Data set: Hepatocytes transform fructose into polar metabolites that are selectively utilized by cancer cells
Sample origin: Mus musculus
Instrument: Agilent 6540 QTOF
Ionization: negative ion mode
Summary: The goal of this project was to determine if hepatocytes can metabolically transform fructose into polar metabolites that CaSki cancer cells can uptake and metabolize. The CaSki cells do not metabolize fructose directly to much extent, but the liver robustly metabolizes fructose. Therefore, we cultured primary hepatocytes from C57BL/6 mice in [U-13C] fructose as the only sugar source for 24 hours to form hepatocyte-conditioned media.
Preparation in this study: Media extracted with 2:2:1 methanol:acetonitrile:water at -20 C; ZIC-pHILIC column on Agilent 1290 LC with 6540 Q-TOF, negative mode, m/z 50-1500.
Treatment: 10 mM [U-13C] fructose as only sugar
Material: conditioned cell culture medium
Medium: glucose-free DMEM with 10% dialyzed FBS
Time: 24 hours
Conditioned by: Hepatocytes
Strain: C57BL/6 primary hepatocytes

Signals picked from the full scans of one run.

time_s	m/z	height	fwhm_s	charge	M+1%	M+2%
693	290.990	1.1e3	13	-	-	-
693	103.999	7.1e2	30	-	-	-
694	351.316	7.8e2	15	-	-	-
694	212.040	5.9e2	10	-	-	-
694	163.029	5.9e2	14	-	-	-
694	538.965	5.9e2	12	-	-	-
694	158.014	5.8e2	22	-	-	-
695	550.834	6.7e2	11	-	-	-
695	216.979	6.5e2	18	-	-	-
696	90.994	8.7e2	9	-	-	-
696	294.182	5.8e2	14	-	-	-
697	142.921	1.0e3	7	-	-	-
697	198.993	8.1e2	18	-	-	-
697	240.996	6.3e2	13	-	-	-
698	173.005	1.1e3	6	-	-	-
698	340.994	8.2e2	15	-	-	-
698	220.989	5.7e2	9	-	-	-
699	182.994	6.8e2	10	-	-	-
699	536.936	6.3e2	17	-	-	-
699	486.939	6.2e2	10	-	-	-
700	203.940	1.2e3	43	-	-	-
702	90.975	8.7e2	4	-	-	-
702	1076.759	8.3e2	17	-	-	-
702	176.074	6.7e2	6	-	-	-
703	514.940	9.7e2	20	-	-	-
703	258.879	7.1e2	29	-	-	-
703	130.996	6.6e2	17	-	-	-
703	664.934	6.1e2	13	-	-	-
703	1171.789	5.8e2	34	-	-	-
704	966.801	1.5e3	30	-	-	-
704	264.957	1.1e3	17	-	-	-
704	263.892	7.9e2	21	-	-	-
704	245.891	6.3e2	18	-	-	-
705	198.927	1.4e3	13	-	-	-
705	1142.766	1.0e3	22	-	-	-
705	564.836	1.0e3	24	-	-	-
705	212.916	9.0e2	15	-	-	-
705	486.844	8.3e2	13	-	-	-
705	394.879	7.5e2	18	-	-	-
705	1582.678	6.6e2	13	-	-	-
705	755.763	6.4e2	17	-	-	-
705	1112.839	5.9e2	28	-	-	-
706	256.882	1.2e3	30	-	-	-
706	374.883	1.1e3	24	-	-	-
706	646.835	8.4e2	11	-	-	-
706	1252.737	7.9e2	22	-	-	-
706	90.972	7.3e2	9	-	-	-
706	740.798	6.1e2	8	-	-	-
706	1015.779	5.7e2	9	-	-	-
706	766.764	5.7e2	7	-	-	-
707	254.887	1.8e3	24	-	-	-
707	294.908	1.6e3	10	-	-	-
707	230.917	1.6e3	30	-	-	-
707	1406.709	1.4e3	11	-	-	-
707	590.801	1.3e3	14	-	-	-
707	800.828	7.8e2	9	-	-	-
707	305.072	7.7e2	5	-	-	-
707	205.917	6.2e2	16	-	-	-
707	168.992	5.8e2	7	-	-	-
707	764.769	5.8e2	16	-	-	-
708	470.870	1.7e3	11	-	-	-
708	79.957	9.5e2	8	-	-	-
708	1318.724	7.9e2	16	-	-	-
708	180.990	7.3e2	13	-	-	-
708	386.048	7.1e2	14	-	-	-
708	118.943	5.9e2	5	-	-	-
708	1329.708	5.7e2	10	-	-	-
709	579.802	1.1e3	24	-	-	-
709	592.798	1.1e3	15	-	-	-
709	787.120	7.9e2	9	-	-	-
709	310.881	6.3e2	9	-	-	-
710	388.968	9.0e2	5	-	-	-
710	314.885	6.0e2	9	-	-	-
711	388.874	1.6e3	21	-	-	-
711	129.021	9.6e2	23	-	-	-
712	790.840	6.4e2	5	-	-	-
713	1065.775	6.8e2	25	-	-	-
713	1078.744	6.7e2	21	-	-	-
714	207.018	1.3e3	6	-	-	-
714	977.793	7.4e2	23	-	-	-
714	135.946	5.9e2	28	-	-	-
715	403.837	1.7e3	37	-	-	-
715	314.949	1.6e3	14	-	-	-
715	90.974	8.0e2	43	-	-	-
715	212.913	7.2e2	9	-	-	-
716	790.831	7.1e2	7	-	-	-
716	106.005	6.6e2	31	-	-	-
717	564.934	1.7e3	21	-	-	-
717	200.957	1.6e3	62	-	-	-
717	514.941	1.2e3	8	-	-	-
717	226.880	6.1e2	7	-	-	-
718	338.977	1.2e3	14	-	-	-
718	289.991	8.6e2	34	-	-	-
718	78.961	5.6e2	41	-	-	-
719	907.844	8.7e2	51	-	-	-
719	995.824	8.1e2	35	-	-	-
719	111.010	7.9e2	11	-	-	-
719	386.045	6.9e2	18	-	-	-
720	252.943	1.6e3	11	-	-	-
720	264.953	1.2e3	30	-	-	-
720	212.917	8.2e2	25	-	-	-
720	1230.760	6.6e2	15	-	-	-
720	801.822	6.4e2	36	-	-	-
721	388.972	1.3e3	8	-	-	-
721	292.950	1.1e3	15	-	-	-
721	889.811	7.3e2	31	-	-	-
721	142.922	6.7e2	17	-	-	-
721	703.846	6.1e2	15	-	-	-
722	1083.815	7.0e2	14	-	-	-
722	288.906	6.4e2	27	-	-	-
722	294.182	5.7e2	28	-	-	-
722	198.992	5.7e2	11	-	-	-
722	226.876	5.6e2	22	-	-	-
723	900.796	1.2e3	34	-	-	-
723	105.967	8.0e2	7	-	-	-
723	142.925	7.8e2	29	-	-	-
723	112.986	6.9e2	12	-	-	-
723	103.999	5.9e2	17	-	-	-
724	358.910	1.1e3	34	-	-	-
724	117.955	7.3e2	27	-	-	-
724	740.808	5.7e2	17	-	-	-
725	314.954	1.4e3	29	-	-	-
725	276.919	5.6e2	7	-	-	-
726	710.841	6.3e2	10	-	-	-
726	1083.797	6.2e2	23	-	-	-
727	392.881	2.0e3	51	-	-	-
727	230.990	1.4e3	12	-	-	-
727	684.276	7.7e2	42	-	-	-
728	180.993	7.2e2	16	-	-	-
728	163.023	5.9e2	5	-	-	-
728	713.847	5.6e2	7	-	-	-
729	514.937	1.3e3	44	-	-	-
729	614.934	9.4e2	46	-	-	-
729	115.003	7.2e2	21	-	-	-
729	1112.833	7.1e2	34	-	-	-
729	330.940	6.6e2	6	-	-	-
730	528.886	1.9e3	15	-	-	-
730	726.802	1.9e3	56	-	-	-
730	346.872	1.0e3	32	-	-	-
730	936.869	8.5e2	45	-	-	-
730	264.956	5.8e2	16	-	-	-
731	367.994	8.0e2	14	-	-	-
732	550.835	1.2e3	6	-	-	-
732	490.968	1.2e3	37	-	-	-
732	283.266	1.1e3	23	-	-	-
734	494.978	7.3e2	13	-	-	-
734	338.908	7.1e2	13	-	-	-
734	210.984	6.4e2	11	-	-	-
734	161.008	5.7e2	12	-	-	-
735	388.974	1.4e3	13	-	-	-
735	118.999	8.1e2	129	-	-	-
735	801.829	7.1e2	7	-	-	-
735	87.005	5.6e2	7	-	-	-
736	144.980	1.6e3	31	-	-	-
736	166.980	7.5e2	13	-	-	-
737	234.928	1.6e3	24	-	-	-
737	158.996	9.5e2	19	-	-	-
737	129.018	8.0e2	27	-	-	-
738	338.973	1.7e3	26	-	-	-
738	292.952	1.4e3	31	-	-	-
738	252.939	1.3e3	26	-	-	-
738	214.938	1.2e3	16	-	-	-
738	170.997	6.6e2	6	-	-	-
739	358.912	6.7e2	13	-	-	-
740	550.841	1.1e3	21	-	-	-
740	298.000	8.5e2	31	-	-	-
740	488.970	8.4e2	14	-	-	-
740	115.006	7.2e2	11	-	-	-
741	900.798	1.1e3	107	1	44	-
741	194.030	1.1e3	10	-	-	-
741	290.991	9.9e2	55	-	-	-
741	184.990	6.3e2	7	-	-	-
741	205.035	6.1e2	6	-	-	-
742	282.983	7.7e2	23	-	-	-
742	1006.815	6.3e2	18	-	-	-
742	918.832	6.0e2	8	-	-	-
743	160.947	8.7e2	24	-	-	-
743	368.989	8.4e2	21	-	-	-
744	902.772	7.6e2	20	-	-	-
744	210.986	6.7e2	7	-	-	-
745	386.040	8.9e2	5	-	-	-
745	120.996	7.0e2	29	-	-	-
746	330.915	6.4e2	9	-	-	-
747	388.972	1.5e3	75	-	-	-
747	367.991	1.1e3	45	-	-	-
747	740.808	6.1e2	40	-	-	-
748	314.951	6.0e2	9	-	-	-
748	122.993	5.8e2	8	-	-	-
750	724.835	1.8e3	176	-	-	-
751	351.927	1.5e3	67	-	-	-
751	328.909	1.3e3	104	-	-	-
751	154.967	7.0e2	10	-	-	-
751	289.991	6.3e2	6	-	-	-
752	280.989	1.1e3	21	-	-	-
753	140.984	1.2e3	99	-	-	-
753	205.038	7.8e2	16	-	-	-
753	390.982	7.4e2	12	-	-	-
754	388.875	6.2e2	16	-	-	-
754	208.020	5.8e2	13	-	-	-
755	212.917	7.3e2	16	-	-	-
755	134.017	6.9e2	6	-	-	-
755	90.971	6.1e2	9	-	-	-
755	178.011	5.7e2	11	-	-	-
756	616.765	1.3e3	15	-	-	-
756	684.276	9.8e2	82	1	60	-
756	180.995	6.2e2	23	-	-	-
757	338.975	1.5e3	97	-	-	-
757	114.937	6.6e2	65	-	-	-
757	210.988	6.5e2	10	-	-	-
757	184.988	5.6e2	10	-	-	-
758	613.760	9.5e2	13	-	-	-
758	678.673	7.0e2	24	-	-	-
759	305.879	9.0e2	7	2	39	-
759	550.836	8.7e2	4	-	-	-
759	212.913	6.2e2	17	-	-	-
759	674.672	5.9e2	24	-	-	-
759	87.010	5.8e2	11	-	-	-
760	230.989	1.3e3	33	-	-	-
760	98.964	7.0e2	41	-	-	-
760	84.011	6.4e2	29	-	-	-
761	117.018	2.0e3	11	-	-	-
761	528.884	7.5e2	10	-	-	-
761	128.035	6.5e2	10	-	-	-
761	440.981	6.3e2	13	-	-	-
761	104.001	5.9e2	24	-	-	-
761	322.978	5.9e2	21	-	-	-
762	346.872	1.1e3	17	-	-	-
762	105.966	6.9e2	15	-	-	-
762	106.005	6.2e2	8	-	-	-
762	184.992	5.8e2	5	-	-	-
763	161.011	1.8e3	25	-	-	-
763	173.007	1.4e3	12	-	-	-
763	240.995	6.7e2	20	-	-	-
764	252.935	8.3e2	6	-	-	-
764	368.994	6.4e2	8	-	-	-
765	166.983	1.0e3	41	-	-	-
765	103.004	9.1e2	18	-	-	-
765	256.901	6.1e2	7	-	-	-
766	351.924	1.3e3	7	-	-	-
766	351.313	1.2e3	24	-	-	-
766	613.761	6.2e2	19	-	-	-
767	550.843	9.3e2	29	-	-	-
767	128.038	7.9e2	11	-	-	-
767	154.969	5.6e2	19	-	-	-
768	283.269	1.2e3	33	-	-	-
768	295.994	6.8e2	13	-	-	-
769	111.009	1.7e3	87	-	-	-
769	252.939	9.7e2	7	-	-	-
769	112.987	7.5e2	12	-	-	-
769	107.936	7.4e2	88	-	-	-
769	282.990	7.3e2	9	-	-	-
769	289.987	6.6e2	26	-	-	-
770	490.972	1.1e3	16	-	-	-
771	358.909	6.2e2	30	-	-	-
771	212.912	5.7e2	6	-	-	-
772	194.991	1.5e3	19	-	-	-
772	726.802	1.3e3	48	-	-	-
772	147.032	1.2e3	58	-	-	-
773	230.992	1.2e3	10	-	-	-
773	280.989	1.2e3	41	-	-	-
773	564.928	7.9e2	5	-	-	-
773	488.968	7.4e2	13	-	-	-
773	210.986	7.0e2	35	-	-	-
774	438.969	1.1e3	128	-	-	-
775	490.966	1.3e3	14	-	-	-
776	348.871	9.1e2	51	-	-	-
776	1076.758	5.7e2	27	-	-	-
777	230.988	1.2e3	12	-	-	-
777	214.940	8.8e2	47	-	-	-
778	346.861	9.0e2	6	-	-	-
778	374.881	6.7e2	18	-	-	-
778	252.020	5.9e2	11	-	-	-
779	60.995	9.6e2	7	-	-	-
779	166.987	7.2e2	34	-	-	-
779	90.972	7.2e2	29	-	-	-
779	390.983	5.8e2	15	-	-	-
780	614.763	8.4e2	23	-	-	-
780	184.990	5.7e2	17	-	-	-
781	114.939	6.8e2	19	-	-	-
781	330.910	6.3e2	5	-	-	-
781	184.994	6.0e2	17	-	-	-
781	625.782	5.8e2	8	-	-	-
781	98.968	5.6e2	9	-	-	-
782	488.964	9.1e2	144	-	-	-
783	292.954	8.6e2	22	-	-	-
784	221.033	7.7e2	15	-	-	-
784	180.992	7.5e2	6	-	-	-
784	528.889	7.3e2	52	-	-	-
784	564.841	6.9e2	52	-	-	-
784	87.007	6.5e2	60	-	-	-
785	115.004	8.8e2	48	-	-	-
785	104.000	6.1e2	31	-	-	-
785	117.955	5.8e2	17	-	-	-
786	112.984	7.0e2	17	-	-	-
786	290.994	6.5e2	5	-	-	-
787	292.951	7.9e2	15	-	-	-
787	60.998	6.3e2	4	-	-	-
788	234.929	1.4e3	77	-	-	-
788	240.999	9.5e2	9	-	-	-
789	348.876	7.2e2	8	-	-	-
790	173.008	1.0e3	8	-	-	-
790	263.099	6.2e2	26	-	-	-
790	494.973	6.1e2	48	-	-	-
792	367.986	6.8e2	14	-	-	-
793	158.995	1.8e3	34	-	-	-
793	194.933	1.2e3	7	-	-	-
793	240.996	8.2e2	9	-	-	-
793	382.984	7.7e2	18	-	-	-
793	564.933	7.2e2	19	-	-	-
793	161.008	6.5e2	20	-	-	-
794	274.899	1.7e3	13	-	-	-
794	490.965	1.3e3	27	-	-	-
794	230.990	1.2e3	9	-	-	-
795	144.979	2.0e3	64	-	-	-
795	245.881	7.7e2	8	-	-	-
796	131.995	6.7e2	11	-	-	-
797	430.288	1.2e3	15	-	-	-
797	550.837	7.5e2	29	-	-	-
797	315.851	7.1e2	7	-	-	-
797	98.965	6.8e2	21	-	-	-
797	293.999	6.7e2	26	-	-	-
797	128.036	6.4e2	45	-	-	-
798	350.319	1.8e3	14	-	-	-
798	514.944	7.5e2	30	-	-	-
798	129.019	6.5e2	23	-	-	-
798	194.872	6.2e2	31	-	-	-
799	194.929	1.1e3	5	-	-	-
799	374.885	6.1e2	16	-	-	-
800	149.011	1.3e3	27	-	-	-
800	60.996	7.7e2	15	-	-	-
800	382.984	6.0e2	7	-	-	-
801	461.254	8.4e2	31	-	-	-
801	107.935	7.6e2	21	-	-	-
801	674.678	6.5e2	19	-	-	-
801	527.891	6.4e2	22	-	-	-
803	223.000	6.1e2	9	-	-	-
804	230.990	1.0e3	13	-	-	-
804	382.977	5.8e2	7	-	-	-
804	131.991	5.7e2	11	-	-	-
805	178.013	9.9e2	16	-	-	-
805	173.007	9.4e2	6	-	-	-
806	225.011	1.0e3	17	-	-	-
806	352.312	8.9e2	14	-	-	-
806	160.949	8.0e2	52	-	-	-
806	330.911	6.3e2	11	-	-	-
806	689.165	5.6e2	13	-	-	-
807	120.995	8.1e2	20	-	-	-
807	180.993	5.9e2	15	-	-	-
808	351.812	1.2e3	23	-	-	-
808	283.268	1.2e3	100	-	-	-
808	388.974	1.2e3	12	-	-	-
808	194.930	1.2e3	12	-	-	-
808	210.992	1.0e3	25	-	-	-
808	341.310	9.5e2	16	-	-	-
808	726.805	9.3e2	23	-	-	-
808	390.991	5.8e2	9	-	-	-
810	226.991	8.4e2	21	-	-	-
810	166.980	6.0e2	11	-	-	-
810	226.008	5.9e2	9	-	-	-
810	680.152	5.7e2	22	-	-	-
811	144.979	1.7e3	43	-	-	-
811	280.991	1.1e3	16	-	-	-
811	117.955	8.1e2	11	-	-	-
811	689.155	7.0e2	13	-	-	-
811	201.413	6.0e2	9	-	-	-
811	134.018	5.8e2	22	-	-	-
812	703.635	1.5e3	27	-	-	-
812	223.000	6.9e2	11	-	-	-
813	280.987	1.1e3	25	-	-	-
813	900.805	8.5e2	7	-	-	-
813	282.994	6.2e2	9	-	-	-
813	330.907	5.9e2	7	-	-	-
814	372.901	1.2e3	17	-	-	-
814	209.013	8.6e2	12	-	-	-
814	527.897	6.0e2	15	-	-	-
814	98.967	5.6e2	14	-	-	-
815	352.941	1.2e3	7	-	-	-
815	315.854	9.2e2	11	-	-	-
815	564.937	7.7e2	15	-	-	-
815	294.178	5.7e2	6	-	-	-
816	230.993	1.0e3	6	-	-	-
816	173.007	8.5e2	11	-	-	-
816	315.849	7.7e2	11	-	-	-
816	518.272	6.2e2	33	-	-	-
816	170.997	6.2e2	17	-	-	-
816	104.000	6.2e2	22	-	-	-
818	226.003	7.6e2	16	-	-	-
820	346.822	1.2e3	12	-	-	-
820	684.273	8.7e2	21	-	-	-
821	252.934	9.2e2	14	-	-	-
821	305.973	8.5e2	11	-	-	-
822	350.316	1.9e3	52	-	-	-
822	143.904	1.1e3	11	-	-	-
822	452.920	8.6e2	14	-	-	-
822	117.959	5.5e2	5	-	-	-
823	212.912	1.5e3	18	-	-	-
823	464.868	9.4e2	16	-	-	-
823	579.800	8.9e2	56	-	-	-
823	230.923	8.0e2	20	-	-	-
823	219.919	7.9e2	14	-	-	-
